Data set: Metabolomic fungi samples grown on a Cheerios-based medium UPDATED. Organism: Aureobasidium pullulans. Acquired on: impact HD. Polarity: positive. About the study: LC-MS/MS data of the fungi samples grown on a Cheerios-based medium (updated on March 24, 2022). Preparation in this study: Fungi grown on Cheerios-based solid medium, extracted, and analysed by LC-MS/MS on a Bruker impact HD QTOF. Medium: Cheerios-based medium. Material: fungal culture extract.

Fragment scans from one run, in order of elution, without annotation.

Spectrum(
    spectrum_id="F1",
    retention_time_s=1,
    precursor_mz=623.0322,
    mz=np.array([287.9459,289.9438,331.9552,351.9606,393.9701,413.9761,415.9725,455.9874,475.9931,477.9897,540.0059,541.0067,558.0166,623.0316]),
    intensity=np.array([5,5,8,7,15,11,15,16,18,29,82,10,30,100])
)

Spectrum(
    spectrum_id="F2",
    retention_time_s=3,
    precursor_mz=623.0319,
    mz=np.array([289.9443,329.9583,331.9525,351.9595,393.9706,413.9743,415.9721,455.9881,475.9920,477.9890,540.0063,541.0085,558.0174,623.0317]),
    intensity=np.array([7,5,8,7,18,11,11,20,20,35,79,11,25,100])
)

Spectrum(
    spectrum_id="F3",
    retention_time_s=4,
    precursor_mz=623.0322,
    mz=np.array([331.9544,333.9526,351.9599,393.9694,413.9766,415.9726,455.9849,457.9861,475.9951,477.9889,540.0068,541.0067,558.0164,623.0333]),
    intensity=np.array([9,5,6,18,11,12,14,6,17,33,88,10,28,100])
)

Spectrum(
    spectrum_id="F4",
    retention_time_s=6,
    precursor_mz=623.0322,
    mz=np.array([289.9420,331.9550,351.9589,353.9558,393.9713,413.9766,415.9721,455.9873,475.9930,477.9891,540.0060,541.0085,558.0173,623.0311]),
    intensity=np.array([5,11,5,4,16,13,10,15,19,37,79,11,28,100])
)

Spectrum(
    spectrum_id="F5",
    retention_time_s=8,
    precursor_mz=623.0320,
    mz=np.array([289.9424,331.9523,351.9623,393.9697,413.9773,415.9740,455.9864,457.9831,475.9918,477.9909,540.0070,541.0082,558.0153,623.0325]),
    intensity=np.array([6,10,7,21,11,13,17,6,17,33,87,10,25,100])
)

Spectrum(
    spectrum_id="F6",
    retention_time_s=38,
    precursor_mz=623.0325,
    mz=np.array([289.9437,331.9532,351.9617,393.9709,413.9742,415.9729,455.9863,457.9866,475.9925,477.9886,540.0054,541.0088,558.0173,623.0313]),
    intensity=np.array([5,8,6,17,8,9,13,6,16,25,77,10,25,100])
)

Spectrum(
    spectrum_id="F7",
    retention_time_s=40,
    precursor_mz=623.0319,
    mz=np.array([289.9408,331.9539,351.9605,393.9696,413.9748,415.9727,455.9857,457.9841,475.9926,477.9890,540.0054,541.0109,558.0157,623.0329]),
    intensity=np.array([6,9,7,18,11,9,15,5,17,33,84,7,29,100])
)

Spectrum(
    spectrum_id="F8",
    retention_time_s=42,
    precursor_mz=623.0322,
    mz=np.array([289.9402,331.9526,351.9606,393.9705,413.9770,415.9709,455.9874,457.9809,475.9936,477.9893,540.0062,541.0066,558.0177,623.0317]),
    intensity=np.array([6,8,5,18,9,12,15,6,19,31,74,11,29,100])
)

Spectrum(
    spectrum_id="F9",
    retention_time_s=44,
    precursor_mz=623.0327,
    mz=np.array([331.9535,351.9622,353.9554,393.9702,413.9769,415.9723,455.9878,457.9849,475.9926,477.9897,540.0048,541.0103,558.0160,623.0316]),
    intensity=np.array([9,5,5,17,11,13,13,5,14,32,72,10,28,100])
)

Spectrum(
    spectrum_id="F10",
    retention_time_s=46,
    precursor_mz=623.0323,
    mz=np.array([269.9369,331.9541,351.9593,393.9707,413.9786,415.9705,455.9872,457.9841,475.9942,477.9888,540.0070,541.0110,558.0157,623.0320]),
    intensity=np.array([5,8,9,16,12,11,20,5,19,33,83,7,28,100])
)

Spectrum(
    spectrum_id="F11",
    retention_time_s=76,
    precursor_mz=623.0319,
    mz=np.array([331.9511,351.9608,393.9698,413.9783,415.9728,455.9881,457.9834,475.9946,477.9896,540.0058,541.0074,558.0157,559.0164,623.0322]),
    intensity=np.array([7,8,16,10,10,11,5,13,23,74,9,24,4,100])
)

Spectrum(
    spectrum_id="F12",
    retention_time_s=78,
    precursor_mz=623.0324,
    mz=np.array([269.9374,289.9419,331.9538,351.9610,393.9731,413.9794,415.9732,455.9880,475.9913,477.9889,540.0052,541.0114,558.0154,623.0316]),
    intensity=np.array([6,6,11,7,16,11,11,14,17,27,78,10,23,100])
)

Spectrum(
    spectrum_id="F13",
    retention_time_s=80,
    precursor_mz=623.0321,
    mz=np.array([289.9435,331.9538,351.9587,393.9722,413.9743,415.9720,455.9857,457.9836,475.9934,477.9899,540.0058,541.0071,558.0168,623.0320]),
    intensity=np.array([7,9,6,14,12,14,17,6,17,28,79,8,27,100])
)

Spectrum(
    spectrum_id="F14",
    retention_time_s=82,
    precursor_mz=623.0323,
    mz=np.array([289.9425,331.9539,351.9584,373.9624,393.9713,413.9764,415.9725,455.9876,475.9936,477.9901,540.0060,541.0071,558.0175,623.0322]),
    intensity=np.array([7,11,8,5,21,13,13,18,16,36,88,10,29,100])
)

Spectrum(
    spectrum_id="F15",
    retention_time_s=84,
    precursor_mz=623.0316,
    mz=np.array([269.9377,289.9427,331.9536,351.9595,393.9706,413.9777,415.9722,455.9861,475.9938,477.9879,540.0049,541.0081,558.0140,623.0315]),
    intensity=np.array([5,5,8,8,17,11,13,17,17,30,79,9,27,100])
)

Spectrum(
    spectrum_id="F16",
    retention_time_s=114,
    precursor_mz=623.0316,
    mz=np.array([289.9450,331.9541,351.9586,393.9704,413.9775,415.9738,455.9875,475.9939,477.9886,478.9887,540.0063,541.0112,558.0172,623.0327]),
    intensity=np.array([5,10,6,17,10,12,15,17,31,5,85,10,32,100])
)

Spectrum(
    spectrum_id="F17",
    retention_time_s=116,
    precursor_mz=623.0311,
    mz=np.array([289.9415,331.9542,393.9703,413.9778,415.9718,455.9871,457.9813,475.9935,477.9871,478.9913,540.0061,541.0082,558.0179,623.0320]),
    intensity=np.array([5,7,17,13,11,17,5,17,28,5,90,10,24,100])
)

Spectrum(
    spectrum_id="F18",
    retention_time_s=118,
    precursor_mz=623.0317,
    mz=np.array([331.9524,351.9616,353.9510,393.9717,413.9752,415.9753,455.9873,475.9929,477.9901,540.0060,541.0099,558.0165,559.0194,623.0312]),
    intensity=np.array([11,6,5,17,12,9,12,18,31,86,15,33,6,100])
)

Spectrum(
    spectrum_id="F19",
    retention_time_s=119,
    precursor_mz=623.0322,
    mz=np.array([289.9446,331.9540,351.9603,393.9699,413.9733,415.9729,455.9883,457.9854,475.9932,477.9898,540.0061,541.0081,558.0171,623.0320]),
    intensity=np.array([4,7,6,14,10,10,17,5,19,28,76,10,29,100])
)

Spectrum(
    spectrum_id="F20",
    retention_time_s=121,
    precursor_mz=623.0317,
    mz=np.array([331.9547,351.9581,393.9716,413.9762,415.9717,455.9873,457.9823,475.9918,477.9885,478.9890,540.0059,541.0078,558.0177,623.0323]),
    intensity=np.array([12,7,15,12,13,16,6,19,28,4,86,10,28,100])
)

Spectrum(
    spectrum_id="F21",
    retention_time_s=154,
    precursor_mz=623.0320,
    mz=np.array([269.9366,289.9409,331.9544,351.9568,393.9696,413.9768,415.9735,455.9840,475.9925,477.9886,540.0053,541.0087,558.0175,623.0320]),
    intensity=np.array([4,5,7,5,17,10,7,15,15,30,81,9,22,100])
)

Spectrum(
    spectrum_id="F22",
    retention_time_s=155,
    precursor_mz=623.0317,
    mz=np.array([331.9561,351.9541,393.9716,413.9812,415.9740,455.9879,457.9842,475.9938,477.9911,540.0060,541.0076,558.0166,559.0199,623.0331]),
    intensity=np.array([7,5,16,8,11,14,5,17,30,88,8,26,5,100])
)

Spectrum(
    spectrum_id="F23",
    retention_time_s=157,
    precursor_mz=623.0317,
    mz=np.array([289.9404,331.9534,351.9590,393.9707,413.9776,415.9724,455.9884,475.9958,477.9888,478.9891,540.0060,541.0106,558.0167,623.0322]),
    intensity=np.array([5,9,6,15,11,11,12,17,29,5,73,11,26,100])
)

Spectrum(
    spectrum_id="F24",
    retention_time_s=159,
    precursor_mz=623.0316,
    mz=np.array([269.9342,329.9561,331.9516,351.9556,393.9691,413.9760,415.9706,455.9881,475.9922,477.9880,540.0046,541.0080,558.0169,623.0319]),
    intensity=np.array([5,4,8,5,16,11,13,12,16,28,75,10,25,100])
)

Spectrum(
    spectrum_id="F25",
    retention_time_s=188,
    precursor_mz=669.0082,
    mz=np.array([169.9778,171.9758,274.9992,276.9946,305.0059,345.0019,346.0042,346.9991,348.0037,348.9981,364.9893,366.9859,421.1114,667.1889]),
    intensity=np.array([4,4,5,3,3,100,13,56,8,6,5,3,4,7])
)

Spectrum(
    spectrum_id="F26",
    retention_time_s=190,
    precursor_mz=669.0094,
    mz=np.array([171.9740,274.9981,276.9936,305.0068,345.0020,345.1331,346.0051,346.9990,348.0011,348.9971,364.9865,366.9865,421.1097,667.1862]),
    intensity=np.array([5,10,7,5,100,28,12,56,8,7,7,4,4,5])
)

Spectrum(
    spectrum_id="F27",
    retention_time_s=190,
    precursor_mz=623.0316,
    mz=np.array([289.9438,331.9526,351.9593,393.9702,413.9761,415.9716,455.9879,457.9837,475.9937,477.9902,540.0064,541.0089,558.0168,623.0323]),
    intensity=np.array([6,9,5,20,12,11,13,6,17,28,83,8,28,100])
)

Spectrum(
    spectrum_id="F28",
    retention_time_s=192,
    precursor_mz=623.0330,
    mz=np.array([331.9536,351.9596,393.9711,395.9637,413.9762,415.9742,455.9856,457.9825,475.9959,477.9885,540.0060,541.0062,558.0161,623.0308]),
    intensity=np.array([7,6,14,5,11,10,13,6,13,28,76,10,24,100])
)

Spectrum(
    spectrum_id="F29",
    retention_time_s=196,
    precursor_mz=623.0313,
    mz=np.array([287.9476,289.9431,331.9525,351.9587,393.9709,413.9769,415.9712,455.9880,475.9936,477.9874,540.0063,541.0087,558.0144,623.0319]),
    intensity=np.array([5,7,7,5,18,9,12,15,18,30,81,9,22,100])
)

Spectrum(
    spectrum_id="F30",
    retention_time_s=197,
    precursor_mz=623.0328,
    mz=np.array([289.9420,331.9518,351.9587,393.9677,413.9767,415.9730,455.9880,457.9862,475.9927,477.9898,540.0054,541.0081,558.0139,623.0322]),
    intensity=np.array([5,10,6,15,10,11,17,5,13,31,82,10,21,100])
)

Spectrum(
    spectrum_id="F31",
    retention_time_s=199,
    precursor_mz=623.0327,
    mz=np.array([289.9443,331.9531,351.9620,393.9700,413.9770,415.9735,455.9858,475.9925,477.9896,540.0057,541.0134,558.0169,559.0177,623.0320]),
    intensity=np.array([5,8,7,15,8,11,14,13,27,77,10,28,5,100])
)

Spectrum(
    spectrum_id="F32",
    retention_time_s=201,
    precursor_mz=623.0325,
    mz=np.array([289.9434,331.9549,351.9610,393.9716,413.9767,415.9716,455.9865,457.9848,475.9954,477.9889,540.0070,541.0105,558.0169,623.0318]),
    intensity=np.array([4,5,7,20,8,14,15,4,13,27,78,9,24,100])
)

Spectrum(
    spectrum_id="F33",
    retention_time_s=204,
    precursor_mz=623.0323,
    mz=np.array([289.9440,331.9513,351.9617,393.9717,413.9761,415.9727,455.9889,457.9838,475.9966,477.9906,540.0068,541.0101,558.0170,623.0338]),
    intensity=np.array([5,9,8,14,11,11,14,4,16,34,82,11,26,100])
)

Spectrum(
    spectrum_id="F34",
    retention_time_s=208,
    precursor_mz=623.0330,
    mz=np.array([289.9422,291.9371,331.9527,393.9682,413.9780,415.9722,455.9887,475.9929,477.9904,478.9901,540.0062,541.0078,558.0168,623.0328]),
    intensity=np.array([4,5,9,18,10,13,14,20,35,5,88,8,28,100])
)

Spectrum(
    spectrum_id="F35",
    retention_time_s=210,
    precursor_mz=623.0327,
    mz=np.array([289.9425,331.9530,351.9600,393.9715,413.9772,415.9721,455.9875,457.9848,475.9939,477.9884,540.0051,541.0106,558.0172,623.0308]),
    intensity=np.array([5,8,5,15,10,9,13,5,20,33,79,12,29,100])
)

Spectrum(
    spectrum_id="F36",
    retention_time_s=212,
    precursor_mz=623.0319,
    mz=np.array([329.9568,331.9526,351.9605,393.9715,413.9767,415.9690,455.9839,457.9789,475.9933,477.9905,540.0061,541.0049,558.0153,623.0330]),
    intensity=np.array([7,10,8,19,16,12,18,7,21,37,93,11,33,100])
)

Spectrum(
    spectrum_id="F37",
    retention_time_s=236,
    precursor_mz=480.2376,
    mz=np.array([187.0388,190.0882,205.0489,237.1126,293.0869,295.1347,321.1103,338.1382,339.1391,366.1731,394.1640,411.1692,412.1761,413.1815]),
    intensity=np.array([22,18,27,9,9,10,16,41,15,8,27,10,100,33])
)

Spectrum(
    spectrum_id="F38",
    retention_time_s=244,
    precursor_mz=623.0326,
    mz=np.array([331.9536,351.9606,373.9666,393.9698,413.9787,415.9716,455.9860,457.9859,475.9939,477.9876,540.0049,541.0071,558.0163,623.0315]),
    intensity=np.array([8,9,6,20,11,11,12,5,14,30,88,11,27,100])
)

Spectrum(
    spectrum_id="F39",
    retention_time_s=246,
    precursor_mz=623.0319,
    mz=np.array([331.9550,393.9690,395.9656,413.9756,415.9732,455.9890,457.9843,475.9918,477.9881,478.9967,540.0052,541.0060,558.0173,623.0317]),
    intensity=np.array([9,19,5,10,12,11,4,16,34,4,77,8,29,100])
)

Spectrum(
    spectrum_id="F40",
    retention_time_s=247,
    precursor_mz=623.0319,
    mz=np.array([289.9422,331.9528,351.9597,393.9695,395.9695,413.9759,415.9730,455.9873,475.9955,477.9878,540.0061,541.0091,558.0153,623.0319]),
    intensity=np.array([7,8,8,16,5,11,12,17,19,31,81,8,29,100])
)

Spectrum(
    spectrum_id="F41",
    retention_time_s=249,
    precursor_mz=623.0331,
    mz=np.array([289.9465,331.9522,351.9602,353.9588,393.9693,413.9742,415.9709,455.9875,475.9921,477.9881,540.0066,541.0068,558.0176,623.0323]),
    intensity=np.array([6,10,7,5,19,10,11,14,16,25,79,10,26,100])
)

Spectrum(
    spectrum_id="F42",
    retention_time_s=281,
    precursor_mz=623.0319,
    mz=np.array([123.0791,331.9552,351.9598,393.9709,413.9766,415.9721,455.9901,457.9802,475.9921,477.9885,540.0062,541.0068,558.0159,623.0322]),
    intensity=np.array([4,9,5,15,9,9,12,5,15,26,71,11,25,100])
)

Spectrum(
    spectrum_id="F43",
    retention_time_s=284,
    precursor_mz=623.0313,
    mz=np.array([137.0566,331.9530,351.9625,393.9714,413.9785,415.9723,455.9885,457.9797,475.9937,477.9890,540.0060,541.0099,558.0140,623.0329]),
    intensity=np.array([5,9,5,16,10,11,15,7,11,30,77,9,27,100])
)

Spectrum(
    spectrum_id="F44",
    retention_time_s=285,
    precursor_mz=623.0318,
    mz=np.array([289.9419,331.9526,351.9615,393.9719,413.9775,415.9710,455.9887,475.9948,477.9897,478.9922,540.0059,541.0039,558.0161,623.0320]),
    intensity=np.array([5,8,5,17,9,10,18,18,28,5,76,11,26,100])
)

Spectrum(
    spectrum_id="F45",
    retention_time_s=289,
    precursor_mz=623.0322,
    mz=np.array([281.0979,331.9566,351.9561,367.1349,393.9700,413.9760,415.9734,455.9879,475.9908,477.9895,540.0054,541.0056,558.0159,623.0330]),
    intensity=np.array([4,6,5,4,15,12,9,11,14,24,76,6,32,100])
)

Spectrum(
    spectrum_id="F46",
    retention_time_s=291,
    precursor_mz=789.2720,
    mz=np.array([144.0443,146.0594,147.0630,171.1173,173.1340,191.9593,208.0056,227.1079,273.0527,337.0155,338.0203,339.0146,509.1393,527.1511]),
    intensity=np.array([22,100,12,25,39,7,18,8,21,84,22,30,9,9])
)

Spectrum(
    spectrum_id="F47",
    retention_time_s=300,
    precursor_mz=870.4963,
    mz=np.array([130.0851,199.1075,312.1926,318.1803,346.1779,347.1787,360.1916,397.2411,445.2445,446.2481,539.3192,587.3218,624.3710,625.3735]),
    intensity=np.array([28,30,11,17,71,21,19,22,100,24,22,13,61,23])
)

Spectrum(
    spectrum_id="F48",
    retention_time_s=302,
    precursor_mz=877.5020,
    mz=np.array([130.0861,199.1063,318.1820,346.1744,347.1812,360.1922,397.2402,445.2461,446.2479,539.3189,638.3863,639.3928,686.3875,756.4342]),
    intensity=np.array([32,39,20,100,26,32,18,88,35,29,98,35,17,16])
)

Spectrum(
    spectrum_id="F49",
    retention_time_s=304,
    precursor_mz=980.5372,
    mz=np.array([199.1092,334.1772,346.1777,360.1917,362.1723,397.2484,445.2432,461.2422,516.2805,542.2951,543.2965,558.2912,624.3734,841.4789]),
    intensity=np.array([13,100,20,43,18,19,37,44,31,23,16,23,39,14])
)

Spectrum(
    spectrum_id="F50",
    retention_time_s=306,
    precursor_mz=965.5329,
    mz=np.array([199.1066,320.1604,321.1639,346.1759,347.1794,360.1924,397.2460,445.2452,446.2486,502.2671,542.2965,624.3714,756.4327,841.4811]),
    intensity=np.array([19,100,17,48,14,38,21,86,23,24,40,35,15,24])
)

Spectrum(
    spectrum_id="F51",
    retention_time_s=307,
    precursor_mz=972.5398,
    mz=np.array([320.1608,321.1643,346.1759,360.1923,397.2445,445.2440,446.2488,502.2668,539.3196,542.2970,638.3876,639.3876,756.4297,841.4860]),
    intensity=np.array([100,20,55,38,14,78,23,25,15,36,34,14,13,16])
)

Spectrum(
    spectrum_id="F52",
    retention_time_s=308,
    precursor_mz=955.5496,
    mz=np.array([199.1074,300.1920,346.1759,360.1917,397.2452,445.2443,446.2474,482.2965,542.2978,543.3009,624.3729,756.4310,841.4816,842.4841]),
    intensity=np.array([15,83,59,51,19,100,26,29,52,17,37,15,37,15])
)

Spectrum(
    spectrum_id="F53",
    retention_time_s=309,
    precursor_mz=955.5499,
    mz=np.array([199.1072,300.1931,346.1765,347.1803,360.1922,397.2458,445.2452,446.2490,482.2978,542.2980,624.3719,756.4305,841.4804,842.4836]),
    intensity=np.array([25,86,76,17,55,23,100,27,21,36,32,16,32,18])
)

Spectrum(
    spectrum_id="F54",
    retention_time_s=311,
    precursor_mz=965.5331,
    mz=np.array([199.1077,300.1921,334.1764,346.1768,347.1796,360.1922,397.2451,445.2453,446.2481,528.2833,542.2982,624.3719,638.3873,841.4826]),
    intensity=np.array([21,57,47,86,21,39,21,100,25,27,27,19,23,27])
)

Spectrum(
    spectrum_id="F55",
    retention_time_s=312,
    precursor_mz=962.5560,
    mz=np.array([199.1082,300.1924,334.1771,346.1770,360.1928,397.2443,445.2448,446.2478,482.2981,528.2827,539.3191,542.2988,638.3871,841.4828]),
    intensity=np.array([20,65,32,83,39,18,100,24,17,20,18,33,28,27])
)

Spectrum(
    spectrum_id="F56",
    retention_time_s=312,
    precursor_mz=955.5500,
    mz=np.array([263.1398,277.1519,300.1908,318.1818,346.1772,360.1925,397.2457,445.2441,446.2476,482.2990,542.3026,624.3713,826.4116,841.4865]),
    intensity=np.array([16,24,40,13,60,32,16,100,25,18,25,19,15,20])
)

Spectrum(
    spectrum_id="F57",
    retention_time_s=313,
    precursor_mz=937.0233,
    mz=np.array([120.0790,199.1067,263.1399,264.1410,346.1769,360.1960,397.2443,445.2445,446.2475,539.3177,542.3008,543.3035,624.3710,625.3702]),
    intensity=np.array([8,10,100,15,46,15,10,79,19,14,13,8,26,11])
)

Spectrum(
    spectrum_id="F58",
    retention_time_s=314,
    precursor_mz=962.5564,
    mz=np.array([199.1069,277.1543,300.1907,346.1765,360.1925,397.2451,445.2451,446.2467,542.2975,638.3907,639.3905,756.4321,841.4864,842.4817]),
    intensity=np.array([18,29,64,79,46,21,100,29,33,40,23,21,33,19])
)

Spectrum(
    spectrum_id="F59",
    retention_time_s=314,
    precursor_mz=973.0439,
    mz=np.array([199.1082,334.1762,335.1797,346.1760,347.1807,360.1932,397.2448,431.2284,445.2450,446.2494,516.2848,528.2836,638.3868,841.4819]),
    intensity=np.array([20,100,18,92,20,16,19,23,85,26,19,39,39,21])
)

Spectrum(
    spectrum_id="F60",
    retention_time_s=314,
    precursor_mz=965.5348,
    mz=np.array([199.1060,300.1917,346.1771,347.1826,360.1926,397.2453,445.2444,446.2482,482.2945,539.3224,542.2963,638.3837,841.4861,842.4858]),
    intensity=np.array([24,74,64,17,38,17,100,26,31,16,29,35,25,19])
)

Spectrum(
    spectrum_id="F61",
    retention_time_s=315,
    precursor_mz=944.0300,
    mz=np.array([199.1078,263.1391,264.1420,318.1811,346.1771,360.1906,397.2442,445.2448,446.2475,539.3185,542.2979,638.3879,639.3906,841.4819]),
    intensity=np.array([13,100,15,9,46,22,12,70,20,12,11,36,12,12])
)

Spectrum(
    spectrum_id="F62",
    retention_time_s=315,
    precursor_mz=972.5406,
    mz=np.array([334.1768,335.1790,346.1772,347.1790,360.1913,397.2454,445.2453,446.2468,516.2819,528.2828,542.2976,624.3725,638.3870,841.4829]),
    intensity=np.array([100,20,72,16,40,20,95,21,30,17,41,28,17,27])
)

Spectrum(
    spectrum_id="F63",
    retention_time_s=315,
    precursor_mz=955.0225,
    mz=np.array([199.1074,263.1380,277.1544,318.1815,346.1765,347.1833,360.1920,397.2431,445.2437,446.2488,467.2301,638.3839,826.4118,827.4136]),
    intensity=np.array([12,59,16,12,71,12,19,19,100,30,25,17,82,36])
)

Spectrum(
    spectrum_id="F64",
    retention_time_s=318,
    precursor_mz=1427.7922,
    mz=np.array([346.1765,397.2474,445.2430,446.2483,624.3735,756.4292,841.4814,842.4841,912.5168,913.5199,983.5571,1068.6082,1069.6140,1070.6205]),
    intensity=np.array([27,19,100,28,16,18,36,21,21,11,16,33,19,11])
)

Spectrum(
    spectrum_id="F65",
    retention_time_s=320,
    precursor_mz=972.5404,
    mz=np.array([199.1057,334.1767,346.1772,360.1918,397.2471,445.2449,446.2447,457.2430,516.2845,539.3179,542.2965,624.3704,638.3909,841.4814]),
    intensity=np.array([20,100,62,59,29,98,16,12,25,16,25,12,25,15])
)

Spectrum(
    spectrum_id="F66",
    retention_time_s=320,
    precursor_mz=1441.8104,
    mz=np.array([346.1766,397.2446,445.2448,446.2483,539.3215,638.3865,756.4312,841.4825,842.4875,912.5183,983.5536,984.5593,1082.6267,1083.6257]),
    intensity=np.array([39,24,100,29,11,21,25,38,22,22,21,11,36,25])
)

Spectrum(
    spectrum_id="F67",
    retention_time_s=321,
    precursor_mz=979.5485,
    mz=np.array([199.1073,334.1760,335.1788,346.1763,347.1805,360.1924,397.2449,445.2449,446.2484,516.2828,539.3199,542.2986,638.3883,841.4831]),
    intensity=np.array([19,100,18,56,13,49,20,87,22,22,16,33,36,17])
)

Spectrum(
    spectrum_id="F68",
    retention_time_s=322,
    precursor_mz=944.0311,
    mz=np.array([243.1704,277.1553,278.1560,332.1609,346.1779,347.1806,397.2430,431.2301,445.2433,446.2466,587.3189,638.3843,639.3873,806.4413]),
    intensity=np.array([25,100,27,15,69,22,19,39,72,22,19,33,18,18])
)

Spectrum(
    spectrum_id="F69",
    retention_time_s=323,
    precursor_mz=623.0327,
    mz=np.array([97.0666,289.9438,331.9518,353.9579,393.9718,413.9767,415.9749,455.9886,475.9941,477.9872,540.0068,541.0078,558.0170,623.0319]),
    intensity=np.array([6,6,7,5,19,7,7,16,19,30,81,9,21,100])
)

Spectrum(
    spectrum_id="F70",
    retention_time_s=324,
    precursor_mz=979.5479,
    mz=np.array([199.1066,231.1499,334.1750,335.1816,346.1761,360.1905,361.1928,397.2414,445.2453,516.2849,542.3006,556.3150,638.3865,841.4836]),
    intensity=np.array([24,16,100,22,60,53,17,18,85,26,30,17,20,21])
)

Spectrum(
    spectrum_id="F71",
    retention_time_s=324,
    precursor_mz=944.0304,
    mz=np.array([199.1076,277.1549,278.1579,318.1815,346.1763,360.1918,397.2439,445.2445,446.2482,539.3198,542.2972,624.3702,625.3735,841.4822]),
    intensity=np.array([13,100,15,8,39,23,10,57,14,9,14,28,11,12])
)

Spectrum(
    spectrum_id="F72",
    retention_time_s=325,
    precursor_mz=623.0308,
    mz=np.array([209.0780,289.9445,331.9518,351.9576,393.9698,413.9743,415.9724,455.9864,475.9938,477.9901,540.0075,541.0098,558.0158,623.0335]),
    intensity=np.array([5,5,6,6,16,10,9,9,12,23,72,9,24,100])
)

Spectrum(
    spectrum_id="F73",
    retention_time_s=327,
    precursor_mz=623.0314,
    mz=np.array([289.9444,331.9504,351.9604,383.2185,393.9701,413.9789,415.9718,455.9879,475.9928,477.9890,540.0065,541.0078,558.0156,623.0309]),
    intensity=np.array([5,10,6,8,14,9,9,16,19,28,76,7,26,100])
)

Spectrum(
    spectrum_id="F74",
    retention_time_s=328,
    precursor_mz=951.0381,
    mz=np.array([199.1073,277.1547,278.1579,318.1813,346.1768,360.1910,397.2468,445.2450,446.2478,539.3196,542.2974,638.3884,639.3911,841.4824]),
    intensity=np.array([16,100,19,11,50,21,13,72,19,13,12,31,11,12])
)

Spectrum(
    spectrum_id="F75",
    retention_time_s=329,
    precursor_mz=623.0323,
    mz=np.array([123.0416,331.9525,383.2218,393.9697,413.9753,415.9734,455.9876,457.9848,475.9938,477.9899,540.0058,541.0054,558.0170,623.0334]),
    intensity=np.array([4,9,5,14,10,10,19,5,14,28,75,8,25,100])
)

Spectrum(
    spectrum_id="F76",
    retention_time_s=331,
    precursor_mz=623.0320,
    mz=np.array([123.0406,209.0804,331.9535,393.9691,413.9800,415.9729,455.9857,475.9945,477.9892,478.9889,540.0063,541.0099,558.0159,623.0315]),
    intensity=np.array([7,6,7,17,16,11,15,14,28,5,75,9,28,100])
)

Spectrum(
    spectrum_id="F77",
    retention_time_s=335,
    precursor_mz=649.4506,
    mz=np.array([97.0660,123.0398,137.0567,181.0806,237.1088,255.1212,267.1187,313.1643,323.1448,329.1548,341.1597,361.2702,385.1888,649.4489]),
    intensity=np.array([19,17,15,18,15,21,16,15,15,15,17,22,16,100])
)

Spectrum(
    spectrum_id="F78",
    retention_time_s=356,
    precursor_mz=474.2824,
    mz=np.array([97.0645,113.0583,122.0970,123.0791,123.1160,137.0943,139.0740,151.0748,151.1083,191.1082,267.1198,418.2214,420.2385,474.2847]),
    intensity=np.array([14,12,8,9,9,8,14,11,11,15,11,14,14,100])
)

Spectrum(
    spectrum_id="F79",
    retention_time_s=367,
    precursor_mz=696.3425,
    mz=np.array([237.1113,337.0239,393.0883,421.2567,525.1797,526.1804,581.2430,582.2449,583.2509,637.3053,638.3092,639.3120,659.2880,660.2963]),
    intensity=np.array([4,11,16,5,24,5,100,28,7,56,20,4,56,8])
)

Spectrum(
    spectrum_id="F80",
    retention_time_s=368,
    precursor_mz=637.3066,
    mz=np.array([123.0406,123.0790,193.0814,209.0773,237.1079,329.1581,337.0239,351.1738,393.0843,525.1887,526.1909,581.2446,582.2521,637.3051]),
    intensity=np.array([32,18,18,23,19,21,22,22,37,24,18,100,19,27])
)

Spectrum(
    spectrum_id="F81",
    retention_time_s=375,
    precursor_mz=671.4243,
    mz=np.array([123.0417,181.0838,209.0772,237.1087,255.1210,360.2148,361.2195,407.2405,408.2443,409.2450,615.3611,616.3677,669.4081,671.4246]),
    intensity=np.array([2,2,2,1,1,37,8,36,9,2,4,2,1,100])
)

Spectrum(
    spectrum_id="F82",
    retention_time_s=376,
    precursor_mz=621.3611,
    mz=np.array([331.9525,393.9748,413.9793,415.9720,455.9837,475.9964,477.9882,519.2915,521.3080,540.0071,541.0084,558.0174,618.3613,621.3611]),
    intensity=np.array([2,3,3,3,3,4,8,3,7,21,3,5,6,100])
)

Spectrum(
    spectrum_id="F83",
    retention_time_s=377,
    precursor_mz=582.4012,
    mz=np.array([169.0497,202.1224,204.1380,230.1179,232.1333,233.1369,248.1282,258.1130,276.1235,277.1266,294.1335,304.1187,322.1290,323.1328]),
    intensity=np.array([21,15,24,74,100,17,20,14,83,14,26,38,57,12])
)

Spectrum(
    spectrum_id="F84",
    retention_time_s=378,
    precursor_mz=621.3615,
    mz=np.array([331.9504,393.9707,413.9743,415.9722,455.9886,475.9927,477.9901,521.3102,540.0062,541.0079,558.0191,565.2963,619.4319,621.3625]),
    intensity=np.array([5,11,5,9,7,9,16,7,53,7,16,4,7,100])
)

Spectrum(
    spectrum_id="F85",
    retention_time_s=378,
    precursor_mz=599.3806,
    mz=np.array([169.0488,204.1390,230.1173,232.1334,233.1369,248.1281,276.1232,294.1330,304.1173,322.1288,323.1321,378.1922,546.3038,548.3209]),
    intensity=np.array([25,18,65,87,15,16,87,32,49,100,21,31,16,23])
)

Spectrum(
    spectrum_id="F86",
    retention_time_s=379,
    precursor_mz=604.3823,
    mz=np.array([309.2804,428.2437,474.2458,490.2446,546.3049,547.3081,548.3197,549.3230,602.3671,604.3825]),
    intensity=np.array([1,1,1,1,8,4,8,3,76,100])
)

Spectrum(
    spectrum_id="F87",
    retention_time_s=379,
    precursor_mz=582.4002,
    mz=np.array([179.0332,202.1225,230.1171,231.1212,232.1327,248.1288,274.1074,276.1230,294.1339,302.1031,304.1183,320.1103,322.1286,332.1855]),
    intensity=np.array([37,10,100,17,33,9,10,57,11,58,16,9,16,12])
)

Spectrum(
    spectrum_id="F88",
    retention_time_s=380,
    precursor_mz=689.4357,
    mz=np.array([123.0406,195.0974,197.0796,255.1207,307.0962,325.1714,329.1575,353.1758,381.1739,387.2007,517.3210,629.4171,633.3733,689.4363]),
    intensity=np.array([2,1,1,2,2,2,3,3,2,1,3,2,4,100])
)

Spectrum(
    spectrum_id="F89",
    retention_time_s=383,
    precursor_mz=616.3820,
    mz=np.array([123.0399,137.0561,181.0831,195.0967,209.0770,246.1485,290.1382,329.1570,336.1466,560.3182,561.3197,562.3354,563.3390,616.3825]),
    intensity=np.array([2,1,1,1,1,1,1,1,1,8,2,4,1,100])
)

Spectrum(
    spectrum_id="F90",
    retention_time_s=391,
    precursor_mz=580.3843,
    mz=np.array([202.1227,228.1014,302.1758,303.1780,330.1705,348.1812,362.2329,376.2491,404.2436,405.2474,478.3168,479.3208,524.3221,580.3847]),
    intensity=np.array([5,6,22,5,13,12,15,7,25,8,20,5,8,100])
)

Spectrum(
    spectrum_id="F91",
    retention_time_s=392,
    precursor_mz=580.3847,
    mz=np.array([109.1019,122.0969,123.0405,123.0806,195.1005,209.0786,223.0937,302.1758,330.1700,348.1772,362.2362,404.2440,478.3163,580.3839]),
    intensity=np.array([15,10,16,10,10,11,14,25,20,10,20,36,18,100])
)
